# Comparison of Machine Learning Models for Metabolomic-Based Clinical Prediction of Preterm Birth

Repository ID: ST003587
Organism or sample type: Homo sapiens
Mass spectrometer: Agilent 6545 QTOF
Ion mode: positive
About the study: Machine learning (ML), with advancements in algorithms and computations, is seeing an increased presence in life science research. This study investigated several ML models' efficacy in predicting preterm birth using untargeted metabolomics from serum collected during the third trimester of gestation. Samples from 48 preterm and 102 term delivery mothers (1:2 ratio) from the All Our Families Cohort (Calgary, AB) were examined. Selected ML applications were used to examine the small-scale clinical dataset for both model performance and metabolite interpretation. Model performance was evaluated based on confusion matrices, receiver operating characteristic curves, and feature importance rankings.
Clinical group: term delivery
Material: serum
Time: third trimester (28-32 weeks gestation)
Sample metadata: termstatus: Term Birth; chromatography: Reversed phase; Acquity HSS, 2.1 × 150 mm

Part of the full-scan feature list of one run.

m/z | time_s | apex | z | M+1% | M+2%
193.084 | 330 | 3.8e4 | 1 | 6 | -
405.244 | 330 | 8.4e3 | - | - | -
191.067 | 330 | 5.3e3 | 1 | 11 | -
313.161 | 331 | 5.5e4 | 1 | 9 | 1
211.094 | 331 | 9.2e3 | 1 | 9 | -
227.059 | 331 | 5.3e3 | 1 | 10 | -
233.075 | 331 | 5.0e3 | 1 | 11 | -
134.546 | 331 | 5.8e3 | - | - | -
255.120 | 332 | 1.7e5 | 1 | 8 | -
154.122 | 333 | 5.3e3 | 1 | 9 | -
269.135 | 335 | 6.7e3 | 1 | 11 | -
257.136 | 335 | 1.3e5 | 1 | 7 | 1
311.146 | 335 | 1.6e4 | 1 | 11 | -
241.068 | 335 | 7.9e3 | 1 | 9 | -
449.270 | 337 | 7.8e3 | 1 | 17 | -
221.078 | 338 | 5.3e3 | 1 | 12 | -
173.117 | 338 | 6.1e3 | 1 | 10 | -
195.099 | 339 | 3.2e4 | 1 | 7 | -
337.124 | 339 | 4.9e3 | 1 | 13 | -
251.138 | 341 | 1.3e4 | 1 | 10 | -
253.104 | 341 | 6.7e3 | 1 | 11 | -
220.131 | 342 | 2.2e4 | 1 | 9 | -
128.107 | 342 | 5.2e3 | - | - | -
493.296 | 343 | 5.7e3 | 1 | 20 | -
229.141 | 344 | 1.6e5 | 1 | 7 | 1
179.104 | 344 | 8.3e3 | 1 | 8 | -
232.094 | 345 | 1.5e4 | 1 | 8 | -
285.167 | 346 | 5.0e4 | 1 | 9 | 1
255.120 | 347 | 1.8e4 | 1 | 9 | -
205.060 | 347 | 4.8e4 | 1 | 4 | 1
183.078 | 347 | 5.6e3 | 1 | 6 | -
210.112 | 347 | 5.1e3 | 1 | 10 | -
331.208 | 348 | 3.5e4 | 1 | 10 | 2
228.120 | 350 | 6.4e3 | - | - | -
249.109 | 350 | 5.5e3 | 1 | 13 | -
210.102 | 351 | 6.8e4 | 2 | 16 | -
213.110 | 351 | 3.0e4 | 1 | 6 | -
275.079 | 351 | 1.8e4 | 1 | 8 | 2
173.117 | 351 | 1.6e4 | 1 | 7 | -
465.199 | 351 | 1.3e4 | 1 | 14 | 3
135.554 | 351 | 1.2e4 | - | - | -
239.088 | 351 | 1.1e4 | 1 | 11 | -
131.001 | 351 | 7.7e3 | - | - | -
305.161 | 351 | 4.0e4 | 2 | 25 | -
295.114 | 352 | 7.4e3 | 1 | 13 | -
239.125 | 353 | 7.3e3 | 1 | 10 | -
241.104 | 353 | 5.8e3 | 1 | 8 | -
130.123 | 355 | 8.6e4 | 1 | 5 | -
193.131 | 355 | 6.7e4 | 1 | 6 | -
171.149 | 355 | 1.1e5 | 1 | 7 | -
156.138 | 355 | 7.6e3 | 1 | 8 | -
229.141 | 357 | 4.9e3 | 1 | 10 | -
179.104 | 357 | 5.2e3 | 1 | 11 | -
273.166 | 357 | 5.1e3 | 1 | 11 | -
233.079 | 357 | 1.2e5 | 1 | 7 | 1
199.130 | 357 | 1.8e4 | 1 | 6 | -
337.125 | 361 | 2.7e4 | 1 | 11 | 2
203.104 | 364 | 1.4e4 | 1 | 10 | -
213.110 | 364 | 2.7e4 | 1 | 6 | -
463.286 | 364 | 5.7e3 | - | - | -
199.131 | 365 | 1.4e5 | 1 | 5 | 1
207.099 | 365 | 1.0e4 | 1 | 9 | -
309.130 | 365 | 5.9e4 | 1 | 9 | 1
269.136 | 366 | 2.8e5 | 1 | 9 | -
229.143 | 366 | 2.5e4 | 1 | 9 | -
369.151 | 367 | 8.2e4 | 1 | 11 | 2
239.089 | 368 | 2.0e4 | 1 | 9 | -
507.312 | 369 | 6.0e3 | - | - | -
225.109 | 370 | 4.9e3 | 1 | 11 | -
213.110 | 370 | 4.2e4 | 1 | 6 | -
208.094 | 371 | 5.2e3 | 1 | 8 | -
551.338 | 371 | 5.2e3 | 1 | 21 | -
221.114 | 375 | 7.2e3 | 1 | 11 | -
197.078 | 377 | 8.3e3 | 1 | 9 | -
144.138 | 377 | 2.0e4 | 1 | 7 | -
267.120 | 379 | 7.8e3 | 1 | 12 | -
337.161 | 386 | 1.5e4 | 1 | 13 | -
180.102 | 387 | 2.6e4 | 1 | 8 | -
369.151 | 387 | 1.2e4 | 1 | 13 | 2
293.135 | 387 | 7.1e3 | 1 | 12 | -
315.177 | 387 | 2.9e4 | 1 | 11 | 2
309.130 | 389 | 1.2e4 | 1 | 12 | -
367.135 | 390 | 6.1e3 | 1 | 13 | -
191.104 | 390 | 9.1e3 | 1 | 10 | -
194.118 | 395 | 1.5e5 | 1 | 8 | 1
148.112 | 395 | 1.1e4 | 1 | 9 | -
216.099 | 395 | 1.1e4 | 1 | 10 | -
227.104 | 395 | 5.1e3 | 1 | 13 | -
295.151 | 397 | 2.9e4 | 1 | 11 | -
224.127 | 397 | 9.7e3 | 1 | 12 | -
283.151 | 397 | 1.1e5 | 1 | 10 | -
255.156 | 397 | 1.5e4 | 1 | 9 | -
193.120 | 397 | 1.3e4 | - | - | -
233.114 | 397 | 7.3e3 | 1 | 13 | -
327.176 | 402 | 6.4e3 | 1 | 13 | -
170.154 | 403 | 1.1e4 | 1 | 9 | -
119.085 | 403 | 5.9e3 | 1 | 11 | -
297.130 | 406 | 6.3e3 | 1 | 14 | -
144.138 | 408 | 3.7e4 | 1 | 6 | -
193.119 | 409 | 1.2e4 | - | - | -
269.135 | 411 | 7.8e3 | 1 | 11 | -
311.182 | 411 | 8.4e4 | 1 | 11 | 1
235.131 | 415 | 7.4e4 | 1 | 8 | -
237.146 | 415 | 1.5e4 | 1 | 12 | -
225.110 | 416 | 6.3e4 | 1 | 7 | 1
247.091 | 416 | 3.1e4 | 1 | 6 | -
449.211 | 416 | 1.5e4 | 1 | 14 | 2
185.117 | 416 | 1.3e4 | 1 | 9 | -
222.101 | 416 | 7.2e3 | 2 | 21 | -
141.554 | 416 | 1.3e4 | - | - | -
241.074 | 416 | 8.9e3 | 1 | 10 | -
266.172 | 417 | 4.4e4 | 1 | 9 | 1
244.190 | 417 | 6.1e3 | - | - | -
226.180 | 417 | 6.8e3 | 1 | 12 | -
213.146 | 418 | 6.0e3 | 1 | 10 | -
299.110 | 419 | 8.1e4 | 1 | 9 | 1
261.109 | 424 | 1.0e4 | 1 | 10 | -
331.150 | 426 | 8.9e3 | 1 | 12 | -
213.146 | 426 | 9.3e4 | 1 | 6 | 1
279.156 | 426 | 1.1e4 | 1 | 11 | -
274.237 | 426 | 6.9e3 | 1 | 13 | -
285.130 | 427 | 4.9e3 | 1 | 14 | -
263.124 | 429 | 9.6e3 | 1 | 12 | -
381.187 | 431 | 7.5e3 | 1 | 17 | -
297.168 | 431 | 2.3e6 | 1 | 16 | 2
257.175 | 431 | 1.7e5 | 1 | 10 | 1
275.185 | 431 | 1.3e5 | 1 | 10 | 1
593.327 | 431 | 6.2e4 | 1 | 22 | 3
571.344 | 431 | 4.8e4 | 1 | 22 | 4
319.148 | 431 | 3.3e4 | 1 | 11 | -
177.583 | 431 | 2.3e4 | 2 | 15 | -
587.309 | 431 | 1.9e4 | 1 | 22 | 4
294.158 | 431 | 1.3e4 | 2 | 30 | -
313.133 | 431 | 9.6e3 | 1 | 11 | 4
157.070 | 431 | 8.8e3 | 2 | 17 | -
266.145 | 435 | 7.7e3 | 2 | 22 | -
309.166 | 435 | 5.0e3 | 1 | 16 | -
201.149 | 436 | 3.1e4 | 1 | 8 | -
238.132 | 436 | 2.8e4 | 2 | 21 | -
347.208 | 436 | 1.3e4 | 2 | 33 | -
149.570 | 436 | 1.1e4 | - | - | -
303.110 | 436 | 1.0e4 | 1 | 12 | -
219.159 | 436 | 8.5e3 | 1 | 9 | -
241.140 | 436 | 6.0e3 | 1 | 13 | -
351.177 | 441 | 4.8e4 | 1 | 13 | -
207.136 | 441 | 2.3e4 | 1 | 9 | -
213.146 | 441 | 8.7e3 | 1 | 10 | -
261.110 | 442 | 4.8e5 | 1 | 10 | 1
395.204 | 443 | 2.6e5 | 1 | 17 | 2
274.273 | 443 | 1.1e4 | 1 | 14 | -
227.126 | 444 | 1.4e5 | 1 | 7 | 1
332.182 | 444 | 7.8e3 | 1 | 16 | -
303.111 | 445 | 3.6e4 | 1 | 9 | 2
275.116 | 446 | 5.6e3 | 1 | 12 | -
347.208 | 446 | 3.4e5 | 2 | 35 | -
238.133 | 446 | 2.1e5 | 2 | 21 | -
241.141 | 446 | 6.7e4 | 1 | 8 | 1
521.263 | 446 | 6.7e4 | 1 | 16 | -
201.149 | 446 | 4.0e4 | 1 | 9 | -
490.221 | 446 | 3.8e4 | 1 | 20 | 3
538.252 | 446 | 2.8e4 | 1 | 15 | 3
320.101 | 446 | 1.6e4 | 1 | 10 | -
461.267 | 446 | 6.5e3 | - | - | -
339.219 | 446 | 6.1e3 | 2 | 42 | -
459.291 | 446 | 5.4e3 | 1 | 20 | -
219.159 | 447 | 1.5e4 | 1 | 8 | -
246.118 | 447 | 7.9e3 | 2 | 24 | -
247.119 | 447 | 5.5e3 | - | - | -
127.112 | 447 | 5.4e3 | - | - | -
207.135 | 449 | 8.7e3 | - | - | -
131.001 | 449 | 5.4e3 | - | - | -
149.570 | 450 | 2.0e4 | - | - | -
237.145 | 451 | 1.2e4 | - | - | -
283.151 | 452 | 3.4e4 | 1 | 10 | 1
337.161 | 453 | 1.4e4 | 1 | 12 | -
184.169 | 454 | 2.6e4 | 1 | 9 | -
407.203 | 454 | 8.7e4 | 1 | 14 | 2
367.210 | 454 | 5.1e3 | 1 | 20 | -
393.187 | 455 | 1.0e4 | 1 | 16 | -
158.154 | 456 | 9.2e3 | 1 | 10 | -
214.120 | 457 | 7.1e4 | 1 | 8 | 1
192.139 | 457 | 6.8e4 | 1 | 8 | -
207.135 | 458 | 8.6e3 | 1 | 11 | -
421.182 | 459 | 1.2e4 | 1 | 18 | -
244.263 | 461 | 6.3e3 | 1 | 14 | -
277.140 | 461 | 5.5e3 | 1 | 13 | -
307.151 | 462 | 2.9e4 | 1 | 11 | -
285.169 | 462 | 8.9e3 | 1 | 13 | -
355.208 | 462 | 7.8e4 | 1 | 12 | 1
250.177 | 463 | 5.5e4 | 1 | 8 | 1
279.156 | 464 | 5.9e3 | 1 | 16 | -
228.195 | 464 | 4.9e3 | 1 | 13 | -
259.093 | 465 | 7.9e3 | 1 | 11 | -
407.202 | 465 | 5.4e3 | - | - | -
311.182 | 465 | 6.2e4 | 1 | 12 | 1
208.133 | 466 | 5.2e3 | 1 | 16 | -
451.229 | 466 | 1.2e4 | 1 | 17 | 3
351.177 | 466 | 1.4e4 | 1 | 14 | -
244.263 | 470 | 1.5e4 | 1 | 12 | -
405.187 | 470 | 5.8e3 | 1 | 17 | -
158.154 | 471 | 2.8e4 | 1 | 8 | -
230.248 | 471 | 1.5e4 | 1 | 14 | -
483.255 | 472 | 5.2e3 | 1 | 21 | -
381.187 | 473 | 1.5e4 | 1 | 14 | -
403.265 | 474 | 5.0e3 | - | - | -
207.136 | 475 | 1.9e4 | 1 | 11 | -
238.020 | 478 | 5.0e3 | 2 | 32 | -
149.514 | 478 | 2.1e4 | - | - | -
170.028 | 478 | 1.7e4 | 2 | 18 | -
241.029 | 478 | 1.4e4 | 1 | 11 | 4
302.268 | 478 | 7.5e3 | 1 | 16 | -
258.534 | 478 | 6.2e3 | 2 | 31 | -
321.166 | 478 | 6.1e3 | 1 | 12 | -
224.074 | 479 | 1.8e4 | 1 | 9 | 3
303.156 | 479 | 4.7e4 | 1 | 11 | 1
407.204 | 480 | 2.7e5 | 1 | 18 | 2
250.060 | 480 | 2.1e4 | 1 | 8 | 25
385.221 | 480 | 6.2e3 | 1 | 17 | -
271.188 | 481 | 4.4e4 | 1 | 10 | 1
277.140 | 482 | 9.5e3 | 1 | 12 | -
297.166 | 485 | 9.0e3 | 1 | 13 | -
407.204 | 487 | 4.2e5 | 1 | 20 | 2
385.221 | 487 | 1.4e4 | 1 | 16 | 2
367.210 | 487 | 1.1e4 | 1 | 15 | -
221.151 | 487 | 8.5e3 | 1 | 12 | -
402.247 | 487 | 6.9e3 | 1 | 26 | -
212.088 | 488 | 7.5e3 | 2 | 19 | -
425.213 | 488 | 7.1e3 | 1 | 15 | -
255.156 | 488 | 2.3e4 | 1 | 9 | -
299.182 | 492 | 4.9e3 | 1 | 17 | -
263.161 | 493 | 1.3e4 | 1 | 13 | -
409.180 | 495 | 2.5e4 | - | - | -
220.133 | 495 | 2.4e5 | 1 | 9 | 1
174.128 | 495 | 5.3e4 | 1 | 8 | -
409.163 | 496 | 5.6e4 | 1 | 16 | 2
405.187 | 497 | 1.2e4 | 1 | 15 | -
391.208 | 498 | 3.3e4 | - | - | -
359.181 | 498 | 5.3e3 | 1 | 18 | -
325.198 | 498 | 7.1e4 | 1 | 12 | 1
172.170 | 500 | 2.9e4 | 1 | 9 | -
198.185 | 501 | 1.3e4 | 1 | 10 | -
393.187 | 501 | 1.7e4 | 1 | 13 | 2
311.146 | 503 | 1.1e4 | 1 | 14 | -
391.209 | 503 | 3.7e5 | 1 | 19 | 2
263.161 | 503 | 1.3e4 | 1 | 10 | -
369.226 | 503 | 1.2e4 | 1 | 17 | 3
759.427 | 503 | 9.6e3 | 1 | 34 | 7
351.215 | 503 | 8.4e3 | 1 | 19 | 5
386.252 | 503 | 7.0e3 | 1 | 16 | -
204.090 | 503 | 6.2e3 | 2 | 23 | -
367.172 | 505 | 2.3e4 | 1 | 14 | 2
245.079 | 505 | 3.5e5 | 1 | 10 | 1
149.023 | 505 | 7.5e4 | 1 | 5 | 1
177.055 | 505 | 2.5e4 | 1 | 8 | -
223.096 | 505 | 1.6e4 | 1 | 10 | -
151.538 | 505 | 8.8e3 | 2 | 17 | -
467.166 | 505 | 6.0e3 | 1 | 26 | -
363.176 | 512 | 7.4e3 | 1 | 16 | -
339.176 | 512 | 6.2e3 | 1 | 14 | -
461.307 | 512 | 5.1e3 | 1 | 21 | -
409.218 | 512 | 1.4e4 | 1 | 16 | -
222.149 | 513 | 1.7e5 | 1 | 9 | 1
176.143 | 513 | 8.2e3 | 1 | 12 | -
221.151 | 515 | 7.9e3 | - | - | -
437.192 | 516 | 1.5e4 | 1 | 17 | 4
417.281 | 516 | 5.3e3 | 1 | 25 | -
395.203 | 517 | 7.9e4 | 1 | 13 | 2
333.166 | 518 | 3.9e4 | 1 | 11 | -
273.145 | 520 | 6.2e3 | 1 | 13 | -
277.176 | 522 | 1.5e4 | 1 | 12 | -
311.183 | 522 | 2.4e5 | 1 | 13 | 1
289.200 | 523 | 8.0e3 | 1 | 12 | -
383.240 | 523 | 1.0e5 | 1 | 14 | 2
309.159 | 526 | 5.0e3 | 1 | 17 | -
329.228 | 528 | 5.1e3 | 1 | 18 | -
398.240 | 529 | 6.1e3 | 1 | 24 | -
391.209 | 529 | 3.6e5 | 1 | 18 | 2
283.129 | 530 | 7.1e3 | 1 | 13 | -
409.174 | 532 | 1.1e5 | 1 | 14 | 1
387.192 | 532 | 1.2e4 | 1 | 14 | 3
339.213 | 532 | 5.9e3 | 1 | 17 | -
194.118 | 533 | 8.9e3 | 1 | 12 | -
323.146 | 534 | 9.9e3 | - | - | -
325.161 | 535 | 9.8e3 | 1 | 12 | -
285.106 | 536 | 5.2e3 | 1 | 12 | -
369.127 | 537 | 1.4e4 | 1 | 12 | 3
411.205 | 537 | 5.6e3 | 1 | 20 | -
331.150 | 537 | 1.2e4 | 1 | 14 | -
353.132 | 537 | 4.9e3 | 1 | 16 | -
241.177 | 538 | 6.2e3 | 1 | 15 | -
425.213 | 538 | 1.5e4 | 1 | 17 | 4
497.270 | 538 | 4.9e3 | 1 | 21 | -
297.145 | 539 | 1.2e4 | 1 | 12 | -
209.190 | 539 | 6.3e3 | 1 | 15 | -
415.210 | 540 | 2.6e4 | 1 | 18 | 3
432.237 | 540 | 1.8e4 | 1 | 20 | 4
437.193 | 540 | 3.4e5 | 1 | 22 | 2
460.268 | 541 | 2.0e4 | 1 | 20 | 3
453.166 | 541 | 6.0e3 | 1 | 22 | 7
490.289 | 541 | 5.4e3 | 1 | 20 | -
468.307 | 541 | 1.7e4 | 1 | 15 | 3
563.375 | 542 | 5.1e3 | - | - | -
391.208 | 543 | 2.8e4 | 1 | 15 | -
186.185 | 543 | 5.2e3 | 1 | 12 | -
176.143 | 544 | 5.1e3 | 1 | 13 | -
270.148 | 544 | 5.8e4 | 1 | 12 | 1
236.165 | 545 | 9.5e4 | 1 | 10 | 1
519.348 | 547 | 5.7e3 | 1 | 24 | -
323.146 | 548 | 7.9e3 | 1 | 15 | -
518.322 | 550 | 8.7e3 | - | - | -
542.322 | 552 | 6.5e3 | 1 | 22 | 4
475.322 | 552 | 5.4e3 | - | - | -
517.171 | 553 | 2.6e4 | 1 | 14 | 2
337.235 | 553 | 2.5e5 | 1 | 15 | 1
467.260 | 554 | 3.7e4 | 1 | 16 | 3
332.278 | 554 | 5.3e3 | 1 | 18 | -
293.208 | 555 | 8.2e3 | 1 | 17 | -
311.218 | 556 | 4.2e4 | 1 | 12 | 1
306.263 | 556 | 3.2e4 | 1 | 10 | 1
249.182 | 557 | 7.5e4 | 1 | 9 | 1
315.156 | 558 | 4.0e4 | 1 | 10 | -
335.182 | 558 | 7.6e4 | 1 | 12 | 1
381.260 | 559 | 2.1e4 | 1 | 16 | 2
494.323 | 561 | 2.4e4 | 1 | 18 | 3
516.304 | 561 | 6.2e3 | 1 | 22 | -
331.150 | 563 | 6.6e3 | 1 | 17 | -
437.192 | 564 | 1.7e4 | 1 | 17 | 3
253.141 | 564 | 1.7e4 | 1 | 10 | -
303.156 | 566 | 3.0e4 | 1 | 10 | -
665.443 | 568 | 5.3e3 | 1 | 28 | -
520.339 | 573 | 1.0e5 | 1 | 21 | 2
542.321 | 573 | 4.4e4 | 1 | 20 | -
279.646 | 573 | 1.1e4 | 2 | 29 | -
544.338 | 575 | 1.0e4 | 1 | 25 | 5
621.417 | 575 | 5.5e3 | 1 | 30 | 6
478.292 | 579 | 2.6e4 | 1 | 17 | 3
526.303 | 579 | 2.2e4 | 1 | 13 | 3
500.273 | 579 | 5.8e3 | 1 | 20 | -
453.244 | 579 | 1.4e4 | 1 | 17 | 4
363.177 | 580 | 1.3e4 | 1 | 16 | 3
577.390 | 580 | 5.4e3 | 1 | 27 | -
525.303 | 581 | 7.3e4 | - | - | -
502.291 | 581 | 1.3e4 | 1 | 19 | -
590.320 | 582 | 8.0e3 | 1 | 26 | 5
610.307 | 582 | 5.0e3 | 1 | 23 | -
279.646 | 583 | 3.5e4 | 2 | 28 | -
568.337 | 583 | 1.1e4 | 1 | 24 | 4
520.340 | 583 | 6.8e5 | 1 | 28 | 4
542.322 | 583 | 5.0e5 | 1 | 28 | -
539.312 | 583 | 1.6e4 | 2 | 56 | -
801.986 | 583 | 6.5e3 | 2 | 86 | -
104.106 | 585 | 5.9e3 | 1 | 6 | -
544.338 | 585 | 1.1e5 | 1 | 21 | 2
566.321 | 585 | 7.3e4 | 1 | 22 | -
291.646 | 585 | 5.6e3 | 2 | 30 | -
299.218 | 586 | 1.3e4 | 1 | 12 | -
453.244 | 586 | 7.5e3 | 1 | 20 | -
475.322 | 586 | 5.1e3 | 1 | 28 | -
343.244 | 587 | 1.5e4 | 1 | 12 | 2
387.270 | 587 | 1.3e4 | 1 | 15 | 3
431.296 | 587 | 8.5e3 | 1 | 17 | -
241.177 | 588 | 6.9e4 | 1 | 8 | 1
307.166 | 588 | 4.9e3 | 1 | 20 | -
273.109 | 589 | 5.9e3 | 1 | 12 | -
372.346 | 591 | 1.0e4 | 1 | 19 | -
279.194 | 591 | 6.8e3 | 1 | 17 | -
496.339 | 594 | 6.9e4 | 1 | 18 | 2
518.320 | 594 | 2.3e4 | 1 | 16 | -
267.646 | 595 | 8.6e3 | 2 | 22 | -
291.195 | 599 | 2.6e4 | 1 | 14 | -
276.158 | 599 | 8.5e3 | 1 | 14 | -
347.182 | 599 | 6.2e4 | 1 | 12 | 1
325.199 | 599 | 9.9e3 | 1 | 14 | -
370.257 | 599 | 5.7e3 | 1 | 18 | -
454.292 | 602 | 5.6e4 | 1 | 15 | 2
476.273 | 602 | 1.1e4 | 1 | 17 | 2
539.317 | 602 | 6.7e3 | 1 | 27 | -
679.458 | 604 | 5.1e3 | 1 | 28 | 6
496.339 | 607 | 5.9e5 | 1 | 26 | 3
518.321 | 607 | 4.3e5 | 1 | 24 | 3
267.647 | 607 | 3.6e4 | 2 | 21 | -
991.671 | 607 | 2.7e4 | 1 | 43 | 8
515.312 | 607 | 1.4e4 | 2 | 47 | -
765.986 | 607 | 7.4e3 | 2 | 80 | -
104.106 | 608 | 5.6e3 | - | - | -
546.354 | 609 | 2.6e4 | 1 | 22 | 3
568.336 | 609 | 2.2e4 | 1 | 18 | 4
289.153 | 610 | 3.2e4 | 1 | 8 | 1
309.181 | 610 | 6.4e3 | 1 | 18 | -
267.171 | 610 | 7.9e3 | 1 | 12 | -
446.284 | 614 | 4.9e3 | 2 | 41 | -
343.223 | 615 | 1.5e4 | 1 | 16 | 2
522.354 | 615 | 1.0e4 | 1 | 22 | -
287.197 | 618 | 7.3e3 | 1 | 15 | -
480.307 | 621 | 9.3e3 | 1 | 19 | 3
235.169 | 622 | 7.2e3 | 1 | 13 | -
309.205 | 623 | 7.2e3 | 1 | 16 | -
533.364 | 625 | 5.2e3 | 1 | 23 | -
553.334 | 625 | 2.0e5 | 1 | 25 | 3
531.351 | 625 | 9.3e3 | 1 | 25 | -
